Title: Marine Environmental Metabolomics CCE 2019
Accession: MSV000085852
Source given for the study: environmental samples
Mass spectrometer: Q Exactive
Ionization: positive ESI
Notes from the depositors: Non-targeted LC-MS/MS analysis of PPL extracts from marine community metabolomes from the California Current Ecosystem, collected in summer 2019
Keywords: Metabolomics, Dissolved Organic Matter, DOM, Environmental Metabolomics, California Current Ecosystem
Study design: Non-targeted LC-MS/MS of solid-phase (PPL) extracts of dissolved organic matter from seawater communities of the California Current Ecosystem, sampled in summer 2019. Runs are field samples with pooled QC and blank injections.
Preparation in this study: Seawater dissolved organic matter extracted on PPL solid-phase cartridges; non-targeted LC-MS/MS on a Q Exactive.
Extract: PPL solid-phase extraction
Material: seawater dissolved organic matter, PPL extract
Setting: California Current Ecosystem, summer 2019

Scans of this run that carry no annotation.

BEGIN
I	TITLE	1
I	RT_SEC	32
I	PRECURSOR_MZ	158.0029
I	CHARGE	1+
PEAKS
78.9977 : 22
97.0081 : 57
106.9923 : 95
125.0027 : 100
158.0029 : 3
END

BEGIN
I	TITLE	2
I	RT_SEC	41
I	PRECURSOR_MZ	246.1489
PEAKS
125.0593 : 1
126.0546 : 1
182.0744 : 1
186.1270 : 1
198.0694 : 1
200.0480 : 1
200.1069 : 1
200.1435 : 2
228.1392 : 2
246.1476 : 100
END

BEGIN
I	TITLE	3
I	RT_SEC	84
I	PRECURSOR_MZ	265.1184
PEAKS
111.0444 : 4
126.0552 : 6
128.0708 : 6
170.0813 : 18
188.0919 : 14
220.0974 : 4
247.1088 : 21
247.1471 : 5
248.0919 : 5
265.1208 : 100
END

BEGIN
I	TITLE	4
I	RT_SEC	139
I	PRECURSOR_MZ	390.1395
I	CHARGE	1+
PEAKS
245.0808 : 30
263.0919 : 39
291.0866 : 62
309.0972 : 82
319.0813 : 42
327.1074 : 48
337.0914 : 79
337.1289 : 29
355.1024 : 100
373.1068 : 26
END

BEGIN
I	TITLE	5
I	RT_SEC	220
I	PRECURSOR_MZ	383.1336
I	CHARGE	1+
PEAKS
231.1012 : 57
259.0960 : 55
273.1127 : 66
301.1076 : 77
319.1189 : 100
347.1147 : 87
348.1093 : 57
365.1287 : 90
366.1152 : 55
383.1392 : 73
END

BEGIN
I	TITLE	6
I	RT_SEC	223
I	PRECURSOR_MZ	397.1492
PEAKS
227.1066 : 54
269.1173 : 56
273.1125 : 55
315.1231 : 80
333.1344 : 86
343.1183 : 47
361.1302 : 84
362.1262 : 62
379.1453 : 100
380.1361 : 76
END

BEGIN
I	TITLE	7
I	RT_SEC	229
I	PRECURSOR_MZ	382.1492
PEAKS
301.1081 : 45
319.1189 : 55
329.1025 : 38
329.1392 : 50
347.1136 : 88
347.1505 : 60
364.1412 : 67
365.1248 : 100
365.1624 : 56
382.1457 : 85
END

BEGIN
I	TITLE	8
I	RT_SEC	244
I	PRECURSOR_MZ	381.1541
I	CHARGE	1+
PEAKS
215.1069 : 47
229.1218 : 51
257.1176 : 51
271.1331 : 49
299.1281 : 82
317.1027 : 54
317.1394 : 81
345.1348 : 70
363.1489 : 100
364.1408 : 65
END

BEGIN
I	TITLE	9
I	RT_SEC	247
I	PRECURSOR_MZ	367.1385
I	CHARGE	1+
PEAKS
215.1062 : 55
229.1224 : 49
243.1009 : 49
257.1170 : 66
285.1124 : 62
303.1237 : 94
321.1349 : 63
331.1188 : 73
349.1325 : 92
367.1440 : 100
END

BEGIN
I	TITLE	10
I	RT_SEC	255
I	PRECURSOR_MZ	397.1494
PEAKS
227.1069 : 56
269.1173 : 58
273.1124 : 58
287.1282 : 75
315.1231 : 74
333.1343 : 100
361.1288 : 85
362.1263 : 61
379.1405 : 87
380.1336 : 67
END

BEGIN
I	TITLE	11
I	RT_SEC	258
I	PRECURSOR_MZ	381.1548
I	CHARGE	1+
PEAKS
215.1065 : 47
229.1220 : 52
257.1172 : 46
271.1330 : 62
299.1282 : 70
317.1393 : 77
335.1514 : 45
345.1347 : 83
363.1475 : 100
364.1399 : 45
END

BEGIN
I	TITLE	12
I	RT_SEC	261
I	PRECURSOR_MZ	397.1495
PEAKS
227.1073 : 47
273.1124 : 54
287.1280 : 53
315.1229 : 73
333.1342 : 100
361.1291 : 84
362.1249 : 60
379.1384 : 74
380.1339 : 60
397.1481 : 60
END

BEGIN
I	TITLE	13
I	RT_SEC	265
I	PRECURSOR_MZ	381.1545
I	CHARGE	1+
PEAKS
215.1068 : 50
229.1223 : 50
257.1172 : 56
271.1332 : 52
299.1282 : 63
317.1390 : 83
335.1510 : 51
345.1345 : 70
363.1470 : 100
381.1601 : 97
END

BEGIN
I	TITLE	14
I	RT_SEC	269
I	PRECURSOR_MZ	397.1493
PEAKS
227.1068 : 60
273.1127 : 63
287.1281 : 66
315.1231 : 66
333.1336 : 100
361.1285 : 79
362.1260 : 64
379.1371 : 86
380.1320 : 55
397.1455 : 63
END

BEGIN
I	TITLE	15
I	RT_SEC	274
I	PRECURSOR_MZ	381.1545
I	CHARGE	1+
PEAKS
215.1068 : 43
229.1225 : 54
257.1169 : 58
271.1331 : 50
299.1281 : 63
317.1390 : 83
335.1512 : 39
345.1343 : 73
363.1455 : 100
381.1581 : 87
END

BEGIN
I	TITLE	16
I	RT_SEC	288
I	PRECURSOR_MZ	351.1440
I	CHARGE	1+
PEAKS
199.1120 : 43
227.1068 : 43
241.1225 : 52
259.1333 : 46
269.1175 : 47
287.1283 : 87
305.1396 : 51
315.1232 : 56
333.1351 : 88
351.1475 : 100
END

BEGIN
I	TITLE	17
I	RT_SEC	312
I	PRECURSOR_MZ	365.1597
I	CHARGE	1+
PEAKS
171.1167 : 46
241.1223 : 55
255.1380 : 60
259.1332 : 47
283.1336 : 60
301.1443 : 100
319.1555 : 63
329.1393 : 77
347.1509 : 97
365.1632 : 97
END

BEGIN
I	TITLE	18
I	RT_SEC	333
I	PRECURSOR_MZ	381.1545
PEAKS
229.1224 : 64
257.1173 : 56
271.1331 : 63
299.1279 : 63
317.1385 : 100
335.1483 : 60
345.1335 : 66
345.1703 : 58
363.1443 : 89
381.1505 : 78
END

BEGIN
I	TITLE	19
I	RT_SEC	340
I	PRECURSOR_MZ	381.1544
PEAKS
229.1228 : 59
257.1176 : 65
271.1333 : 63
299.1281 : 69
317.1385 : 95
335.1495 : 66
345.1333 : 62
345.1705 : 61
363.1438 : 100
381.1495 : 80
END

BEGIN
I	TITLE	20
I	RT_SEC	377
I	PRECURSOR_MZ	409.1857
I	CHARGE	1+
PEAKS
157.1012 : 61
285.1485 : 68
299.1639 : 61
313.1434 : 63
327.1589 : 79
345.1700 : 100
373.1642 : 71
374.1670 : 77
391.1767 : 99
392.1782 : 77
END

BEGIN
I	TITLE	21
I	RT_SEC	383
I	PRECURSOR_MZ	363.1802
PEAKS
171.1170 : 41
257.1537 : 44
271.1692 : 44
285.1486 : 41
299.1644 : 81
317.1382 : 50
317.1752 : 63
327.1594 : 59
345.1329 : 50
345.1703 : 100
END

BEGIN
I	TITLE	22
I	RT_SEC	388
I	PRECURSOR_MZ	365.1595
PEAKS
241.1223 : 58
255.1381 : 58
259.1335 : 56
301.1437 : 89
319.1544 : 71
329.1384 : 74
329.1754 : 62
347.1490 : 100
347.1867 : 68
365.1579 : 75
END

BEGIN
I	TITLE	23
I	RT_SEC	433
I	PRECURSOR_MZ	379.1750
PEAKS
255.1384 : 52
297.1490 : 51
301.1438 : 50
315.1598 : 70
319.1177 : 63
333.1701 : 54
343.1540 : 56
361.1649 : 94
362.1653 : 62
379.1729 : 100
END

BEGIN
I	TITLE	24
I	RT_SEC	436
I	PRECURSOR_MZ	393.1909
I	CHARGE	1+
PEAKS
81.0705 : 39
269.1538 : 42
311.1642 : 47
315.1592 : 56
329.1750 : 59
357.1701 : 53
358.1722 : 39
375.1805 : 86
376.1810 : 54
393.1895 : 100
END

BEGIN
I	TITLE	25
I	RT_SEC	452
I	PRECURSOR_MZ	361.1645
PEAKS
119.0859 : 20
157.1011 : 21
255.1381 : 23
269.1538 : 20
283.1333 : 20
297.1486 : 30
315.1592 : 33
343.1537 : 36
343.1914 : 27
361.1632 : 100
END

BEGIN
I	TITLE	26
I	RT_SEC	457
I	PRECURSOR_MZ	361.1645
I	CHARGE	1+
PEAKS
109.0651 : 17
255.1379 : 21
269.1541 : 20
283.1332 : 20
297.1489 : 24
315.1576 : 32
325.1429 : 18
343.1540 : 32
343.1915 : 29
361.1636 : 100
END

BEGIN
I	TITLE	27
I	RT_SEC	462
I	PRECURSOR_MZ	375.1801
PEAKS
145.1013 : 27
191.1067 : 19
215.1065 : 24
269.1536 : 18
283.1693 : 20
297.1490 : 19
311.1640 : 23
329.1750 : 21
357.1698 : 39
375.1788 : 100
END

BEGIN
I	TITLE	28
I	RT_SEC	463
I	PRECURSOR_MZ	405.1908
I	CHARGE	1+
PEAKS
119.0856 : 20
249.1467 : 22
281.1545 : 21
299.1647 : 18
327.1597 : 20
341.1750 : 25
359.1852 : 21
369.1664 : 22
387.1765 : 41
405.1893 : 100
END

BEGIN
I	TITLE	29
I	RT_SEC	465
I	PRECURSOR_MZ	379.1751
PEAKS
123.0806 : 35
255.1381 : 38
315.1589 : 38
315.1961 : 39
343.1910 : 40
344.1571 : 44
361.1626 : 57
361.2026 : 36
362.1678 : 48
379.1736 : 100
END

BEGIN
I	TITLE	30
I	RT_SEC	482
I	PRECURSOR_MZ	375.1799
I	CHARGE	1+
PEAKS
197.0735 : 13
209.1326 : 11
283.1700 : 13
301.0837 : 12
311.1643 : 17
329.1754 : 12
339.1584 : 10
357.1757 : 21
357.2084 : 11
375.1787 : 100
END

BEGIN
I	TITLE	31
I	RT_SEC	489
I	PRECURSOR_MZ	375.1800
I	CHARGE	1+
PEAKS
145.1010 : 17
269.1541 : 18
283.1694 : 20
311.1646 : 22
311.2012 : 16
315.1591 : 16
329.1752 : 24
357.1685 : 28
357.2077 : 22
375.1790 : 100
END

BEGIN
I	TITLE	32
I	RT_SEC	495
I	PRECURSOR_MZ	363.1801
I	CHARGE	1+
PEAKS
145.1012 : 28
157.1014 : 28
271.1693 : 32
285.1485 : 41
299.1642 : 54
303.1590 : 30
317.1757 : 41
327.1587 : 40
345.1699 : 60
363.1791 : 100
END

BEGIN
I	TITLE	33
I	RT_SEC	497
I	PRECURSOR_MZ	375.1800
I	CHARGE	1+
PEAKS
119.0858 : 17
161.0598 : 17
223.1478 : 16
255.1379 : 15
269.1541 : 17
311.1646 : 21
329.1744 : 23
357.1683 : 28
357.2079 : 22
375.1783 : 100
END

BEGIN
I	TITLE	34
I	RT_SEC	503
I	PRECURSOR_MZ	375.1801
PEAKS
119.0859 : 18
171.1168 : 19
269.1544 : 20
297.1490 : 18
311.1646 : 19
311.2014 : 20
329.1750 : 21
357.1691 : 37
357.2074 : 33
375.1790 : 100
END

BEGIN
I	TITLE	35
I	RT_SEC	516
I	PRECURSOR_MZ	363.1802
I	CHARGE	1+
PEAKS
107.0857 : 40
171.1167 : 36
257.1534 : 41
285.1492 : 35
299.1646 : 37
317.1760 : 40
327.1585 : 41
345.1697 : 55
345.2066 : 39
363.1792 : 100
END

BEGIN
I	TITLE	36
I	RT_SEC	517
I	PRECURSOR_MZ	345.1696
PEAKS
133.1015 : 17
225.1279 : 17
239.1430 : 20
243.1376 : 17
281.1540 : 21
285.1494 : 18
299.1643 : 31
327.1594 : 36
327.1959 : 31
345.1687 : 100
END

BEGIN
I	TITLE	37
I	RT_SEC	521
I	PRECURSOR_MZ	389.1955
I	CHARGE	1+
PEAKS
133.1012 : 16
145.1013 : 16
195.1169 : 16
283.1699 : 16
325.1794 : 20
343.1902 : 24
353.1738 : 18
371.1846 : 31
371.2269 : 20
389.1945 : 100
END

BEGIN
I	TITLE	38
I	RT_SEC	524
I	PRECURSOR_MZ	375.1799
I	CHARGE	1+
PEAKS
145.1011 : 21
157.1013 : 21
171.1165 : 23
209.1330 : 22
297.1483 : 24
311.1638 : 21
311.2006 : 21
357.1684 : 25
357.2087 : 29
375.1780 : 100
END

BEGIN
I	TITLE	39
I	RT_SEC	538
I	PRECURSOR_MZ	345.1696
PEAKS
119.0856 : 19
133.1013 : 21
157.1013 : 21
225.1272 : 21
239.1441 : 20
281.1539 : 20
299.1642 : 30
327.1588 : 38
327.1961 : 37
345.1682 : 100
END

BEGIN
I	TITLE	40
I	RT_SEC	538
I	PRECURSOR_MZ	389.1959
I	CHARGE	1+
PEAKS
107.0857 : 22
135.0809 : 21
157.1014 : 17
171.1164 : 19
246.1125 : 20
311.1638 : 19
325.1807 : 18
353.1734 : 23
371.1841 : 37
389.1948 : 100
END

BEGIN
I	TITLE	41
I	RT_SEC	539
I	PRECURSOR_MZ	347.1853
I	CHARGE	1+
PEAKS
119.0861 : 27
159.1170 : 33
241.1584 : 27
269.1541 : 39
283.1693 : 42
287.1645 : 28
301.1802 : 48
311.1638 : 35
329.1749 : 76
347.1821 : 100
END

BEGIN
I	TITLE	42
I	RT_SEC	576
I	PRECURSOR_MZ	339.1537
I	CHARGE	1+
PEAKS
119.0859 : 3
133.1012 : 3
222.0550 : 7
268.0606 : 12
283.0703 : 5
304.1627 : 4
307.1076 : 14
322.1729 : 7
325.1184 : 100
339.1550 : 80
END

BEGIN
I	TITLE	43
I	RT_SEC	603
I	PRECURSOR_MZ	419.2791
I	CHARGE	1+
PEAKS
85.0654 : 26
95.0862 : 26
107.0861 : 25
119.0861 : 22
133.1013 : 22
135.0807 : 23
159.1172 : 21
181.1223 : 38
209.1169 : 32
419.2834 : 100
END

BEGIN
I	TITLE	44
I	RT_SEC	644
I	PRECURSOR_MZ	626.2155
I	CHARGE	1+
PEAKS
91.0579 : 65
184.0733 : 25
223.0636 : 43
225.0430 : 39
268.9783 : 16
285.0096 : 66
299.0618 : 73
355.0701 : 100
359.0285 : 35
371.1010 : 24
END

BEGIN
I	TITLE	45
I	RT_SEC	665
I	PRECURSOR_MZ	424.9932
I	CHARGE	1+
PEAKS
81.0705 : 3
95.0860 : 4
105.0704 : 3
109.1017 : 6
123.0806 : 3
133.1019 : 3
231.1389 : 5
247.1488 : 4
250.1357 : 4
424.9936 : 100
END

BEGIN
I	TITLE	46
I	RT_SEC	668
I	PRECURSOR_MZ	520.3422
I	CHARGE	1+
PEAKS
91.0580 : 32
149.0450 : 34
167.0555 : 46
282.0510 : 15
297.1488 : 23
299.0617 : 85
300.0623 : 100
344.9764 : 15
345.9768 : 22
353.2115 : 23
END

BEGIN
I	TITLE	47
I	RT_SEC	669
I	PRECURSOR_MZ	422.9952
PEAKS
81.0706 : 8
83.0862 : 7
89.0601 : 9
95.0863 : 8
109.1015 : 13
123.0807 : 8
123.1166 : 6
147.0810 : 7
193.8794 : 7
422.9946 : 100
END

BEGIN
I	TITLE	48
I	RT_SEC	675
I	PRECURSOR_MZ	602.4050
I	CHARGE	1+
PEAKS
161.0961 : 100
203.1068 : 46
217.1580 : 6
221.1170 : 4
235.1333 : 6
249.1846 : 40
249.2086 : 4
259.1683 : 4
291.1953 : 62
291.2268 : 4
END

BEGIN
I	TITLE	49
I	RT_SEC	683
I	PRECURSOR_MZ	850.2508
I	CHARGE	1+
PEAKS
91.0579 : 73
167.0554 : 21
223.0636 : 22
225.0430 : 24
268.9783 : 19
285.0096 : 63
299.0617 : 69
355.0699 : 100
359.0284 : 60
371.1012 : 19
END

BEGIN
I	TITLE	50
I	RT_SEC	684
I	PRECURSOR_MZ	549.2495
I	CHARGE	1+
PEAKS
106.9265 : 6
379.8036 : 7
420.2971 : 6
448.2255 : 7
477.2654 : 22
503.2444 : 18
505.2559 : 9
549.2501 : 100
END

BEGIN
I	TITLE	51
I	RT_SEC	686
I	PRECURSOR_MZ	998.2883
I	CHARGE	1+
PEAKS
91.0579 : 59
167.0555 : 20
225.0426 : 17
285.0096 : 51
299.0616 : 70
355.0699 : 100
359.0284 : 66
371.1008 : 19
373.0809 : 16
429.0891 : 35
END

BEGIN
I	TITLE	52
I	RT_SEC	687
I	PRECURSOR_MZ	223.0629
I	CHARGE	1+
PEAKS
83.0862 : 7
97.0763 : 9
121.1016 : 10
136.0870 : 11
149.0235 : 13
164.0827 : 7
177.1134 : 14
209.0116 : 12
210.9906 : 8
223.0636 : 100
END

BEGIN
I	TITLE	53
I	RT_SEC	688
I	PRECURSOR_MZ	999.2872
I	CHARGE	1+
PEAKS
91.0579 : 100
167.0555 : 32
225.0426 : 24
285.0097 : 65
299.0618 : 78
300.0624 : 33
355.0701 : 92
356.0706 : 52
359.0285 : 67
360.0296 : 38
END

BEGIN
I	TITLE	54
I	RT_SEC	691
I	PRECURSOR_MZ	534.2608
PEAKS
433.2393 : 26
434.2475 : 2
447.2173 : 21
461.2337 : 61
462.2387 : 4
519.2396 : 10
534.2623 : 100
END

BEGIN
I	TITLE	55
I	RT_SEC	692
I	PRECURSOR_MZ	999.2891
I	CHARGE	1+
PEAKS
91.0579 : 100
149.0448 : 22
167.0555 : 35
225.0431 : 26
285.0094 : 58
299.0621 : 86
355.0704 : 90
356.0708 : 44
359.0289 : 77
360.0286 : 32
END

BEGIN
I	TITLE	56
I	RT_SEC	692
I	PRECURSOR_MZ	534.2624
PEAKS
433.2391 : 23
434.2467 : 3
447.2177 : 20
461.2336 : 59
462.2402 : 5
519.2394 : 8
534.2628 : 100
END

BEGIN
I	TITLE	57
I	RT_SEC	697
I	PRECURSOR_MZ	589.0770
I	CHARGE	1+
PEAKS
103.0545 : 11
121.0658 : 5
129.9014 : 4
131.0494 : 100
197.9867 : 3
276.9050 : 10
334.0312 : 3
427.0092 : 15
452.9868 : 7
557.0488 : 10
END

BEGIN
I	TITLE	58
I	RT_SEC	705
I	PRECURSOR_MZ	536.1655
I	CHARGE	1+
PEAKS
91.0579 : 14
149.0449 : 21
167.0555 : 28
239.0949 : 7
281.0509 : 15
283.0304 : 8
299.0617 : 100
344.9764 : 16
359.0284 : 8
415.0366 : 12
END

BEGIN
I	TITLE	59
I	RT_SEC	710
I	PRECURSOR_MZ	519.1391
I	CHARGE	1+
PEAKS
91.0580 : 20
149.0449 : 24
167.0556 : 26
239.0953 : 8
281.0508 : 14
283.0306 : 15
299.0617 : 100
344.9763 : 20
359.0285 : 8
415.0380 : 6
END

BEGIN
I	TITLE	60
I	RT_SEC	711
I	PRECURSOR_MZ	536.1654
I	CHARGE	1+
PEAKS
91.0579 : 11
149.0450 : 21
167.0555 : 26
239.0950 : 8
281.0510 : 16
283.0305 : 7
299.0619 : 100
344.9766 : 16
359.0285 : 8
415.0369 : 13
END

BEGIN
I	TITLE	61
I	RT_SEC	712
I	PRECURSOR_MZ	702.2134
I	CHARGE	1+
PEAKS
91.0578 : 86
167.0554 : 26
223.0636 : 47
225.0428 : 41
285.0095 : 68
299.0616 : 75
355.0698 : 100
359.0282 : 72
371.1010 : 27
429.0886 : 30
END

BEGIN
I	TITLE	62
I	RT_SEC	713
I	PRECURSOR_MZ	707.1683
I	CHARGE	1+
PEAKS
91.0580 : 25
287.0084 : 12
288.0092 : 10
301.0612 : 13
356.0700 : 9
357.0688 : 15
358.0688 : 12
361.0265 : 14
362.0256 : 10
707.1692 : 100
END

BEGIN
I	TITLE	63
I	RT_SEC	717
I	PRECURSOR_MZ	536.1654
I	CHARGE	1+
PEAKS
91.0581 : 11
149.0452 : 18
167.0553 : 25
239.0954 : 9
281.0508 : 15
283.0309 : 9
299.0617 : 100
344.9765 : 18
359.0282 : 9
415.0363 : 14
END

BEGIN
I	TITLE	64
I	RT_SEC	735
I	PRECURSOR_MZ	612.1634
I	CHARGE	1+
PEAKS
91.0580 : 11
223.0637 : 35
225.0430 : 28
227.0222 : 6
281.0510 : 12
285.0097 : 16
297.0824 : 13
299.0618 : 100
355.0698 : 55
373.0811 : 7
END

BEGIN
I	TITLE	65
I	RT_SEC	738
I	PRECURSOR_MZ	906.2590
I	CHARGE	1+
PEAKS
91.0579 : 77
149.0453 : 36
167.0556 : 40
225.0431 : 46
239.0953 : 70
285.0098 : 53
299.0617 : 89
355.0699 : 76
359.0287 : 100
429.0882 : 55
END

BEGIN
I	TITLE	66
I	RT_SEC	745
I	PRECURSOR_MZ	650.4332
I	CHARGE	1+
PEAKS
327.0782 : 33
397.1562 : 31
467.2348 : 43
537.3130 : 100
607.3914 : 33
END

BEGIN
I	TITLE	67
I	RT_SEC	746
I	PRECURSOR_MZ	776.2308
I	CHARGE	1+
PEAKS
91.0579 : 66
167.0554 : 24
223.0636 : 33
225.0430 : 28
285.0096 : 62
299.0617 : 94
355.0699 : 100
359.0283 : 61
371.1013 : 24
429.0887 : 23
END

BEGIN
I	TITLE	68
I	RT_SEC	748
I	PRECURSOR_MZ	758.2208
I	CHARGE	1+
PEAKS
91.0579 : 33
149.0452 : 22
167.0554 : 36
225.0435 : 21
239.0946 : 28
281.0500 : 18
299.0616 : 100
355.0682 : 15
359.0288 : 37
415.0375 : 16
END

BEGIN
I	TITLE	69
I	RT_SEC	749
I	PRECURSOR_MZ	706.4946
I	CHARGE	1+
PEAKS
327.0775 : 16
383.1411 : 31
439.2040 : 60
495.2664 : 100
551.3287 : 67
607.3917 : 75
663.4545 : 40
END

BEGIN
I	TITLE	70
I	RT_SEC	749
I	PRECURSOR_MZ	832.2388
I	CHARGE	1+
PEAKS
91.0580 : 68
149.0447 : 26
167.0558 : 35
221.0839 : 18
225.0431 : 28
239.0951 : 54
285.0097 : 43
299.0615 : 100
355.0700 : 91
359.0277 : 27
END

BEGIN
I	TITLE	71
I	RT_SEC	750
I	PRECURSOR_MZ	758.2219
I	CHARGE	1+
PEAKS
91.0580 : 36
149.0452 : 26
167.0555 : 37
225.0437 : 18
239.0945 : 23
299.0619 : 100
344.9768 : 17
355.0701 : 16
359.0287 : 46
415.0373 : 16
END

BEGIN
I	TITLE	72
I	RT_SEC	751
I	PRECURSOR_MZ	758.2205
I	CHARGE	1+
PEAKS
91.0579 : 30
149.0448 : 23
167.0555 : 35
225.0427 : 22
239.0950 : 26
281.0505 : 14
299.0617 : 100
344.9775 : 15
355.0699 : 12
359.0284 : 39
END

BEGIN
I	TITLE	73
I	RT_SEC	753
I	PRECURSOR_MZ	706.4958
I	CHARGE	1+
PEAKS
327.0779 : 21
383.1408 : 41
439.2037 : 63
495.2661 : 100
551.3290 : 50
607.3918 : 49
663.4539 : 28
END

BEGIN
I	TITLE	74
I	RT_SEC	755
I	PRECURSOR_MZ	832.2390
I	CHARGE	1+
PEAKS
91.0580 : 68
149.0449 : 27
167.0555 : 38
221.0844 : 27
225.0434 : 32
239.0947 : 54
285.0099 : 45
299.0619 : 100
355.0700 : 86
359.0286 : 29
END

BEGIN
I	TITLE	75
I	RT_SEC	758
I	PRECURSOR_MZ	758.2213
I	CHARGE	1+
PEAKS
91.0579 : 37
149.0449 : 25
167.0555 : 34
225.0430 : 21
239.0950 : 24
281.0510 : 14
299.0618 : 100
344.9765 : 16
355.0698 : 12
359.0286 : 36
END

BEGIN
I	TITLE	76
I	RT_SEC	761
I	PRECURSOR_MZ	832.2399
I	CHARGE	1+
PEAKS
91.0579 : 71
149.0448 : 29
167.0557 : 34
221.0842 : 26
225.0424 : 27
239.0948 : 64
285.0094 : 49
299.0616 : 100
355.0699 : 98
359.0282 : 24
END

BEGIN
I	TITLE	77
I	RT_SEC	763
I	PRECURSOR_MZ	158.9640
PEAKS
77.0141 : 7
90.9772 : 100
91.0296 : 4
105.0452 : 3
109.0399 : 4
118.0402 : 11
132.0555 : 9
136.0510 : 8
END

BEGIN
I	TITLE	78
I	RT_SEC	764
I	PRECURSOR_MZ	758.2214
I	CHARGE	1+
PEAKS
91.0579 : 38
149.0449 : 24
167.0555 : 35
225.0429 : 20
239.0950 : 24
281.0511 : 15
299.0618 : 100
344.9767 : 18
355.0699 : 13
359.0284 : 37
END

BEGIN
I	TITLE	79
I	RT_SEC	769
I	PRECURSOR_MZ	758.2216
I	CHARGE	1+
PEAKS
91.0579 : 34
149.0449 : 23
167.0555 : 31
225.0429 : 18
239.0948 : 26
281.0508 : 16
299.0617 : 100
344.9769 : 17
359.0284 : 34
415.0363 : 14
END

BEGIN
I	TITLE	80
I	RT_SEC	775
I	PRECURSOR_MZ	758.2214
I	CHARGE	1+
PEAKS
91.0579 : 29
149.0450 : 28
167.0554 : 38
221.0849 : 18
239.0949 : 23
281.0511 : 18
299.0614 : 100
344.9785 : 21
359.0282 : 37
429.0891 : 13
END

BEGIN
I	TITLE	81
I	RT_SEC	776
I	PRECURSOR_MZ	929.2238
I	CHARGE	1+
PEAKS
91.0580 : 100
287.0075 : 37
300.0622 : 31
301.0591 : 32
356.0700 : 39
357.0675 : 61
358.0682 : 42
361.0267 : 47
362.0287 : 32
929.2235 : 85
END
